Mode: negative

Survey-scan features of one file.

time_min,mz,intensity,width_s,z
1.62,133.045,1.5e1,7,-
1.62,183.855,1.1e1,10,-
1.63,831.967,4.4e1,4,-
1.63,541.911,1.2e1,4,-
1.63,488.963,9.1e0,6,-
1.64,803.006,3.1e1,4,-
1.64,1194.019,2.3e1,4,-
1.64,1159.026,2.2e1,5,-
1.64,195.971,1.3e1,5,-
1.64,1165.997,7.1e0,5,-
1.65,308.077,2.5e1,3,-
1.65,898.958,2.0e1,6,-
1.66,822.118,3.0e1,2,-
1.66,1163.013,1.5e1,4,-
1.67,248.844,4.8e1,8,-
1.67,393.029,1.6e1,7,-
1.67,404.033,1.5e1,5,-
1.67,1205.052,1.0e1,3,-
1.67,1194.044,2.7e1,5,-
1.67,773.011,2.7e1,7,-
1.67,116.926,1.7e1,20,-
1.67,834.005,1.6e1,4,-
1.67,497.989,1.3e1,4,-
1.68,128.928,1.7e1,4,-
1.68,358.479,1.5e1,5,-
1.68,1581.075,1.0e1,4,-
1.69,720.015,3.9e1,8,-
1.69,749.056,3.1e1,9,-
1.69,789.004,2.4e1,5,-
1.69,260.020,1.4e1,4,-
1.70,541.999,4.6e1,9,-
1.70,857.015,3.0e1,3,-
1.70,550.089,2.4e1,7,-
1.70,116.015,2.0e1,7,-
1.70,115.002,1.9e1,4,-
1.70,827.010,1.8e1,5,-
1.70,358.472,1.1e1,5,-
1.70,163.061,9.1e0,3,-
1.71,248.840,4.4e1,5,-
1.71,540.907,1.3e1,5,-
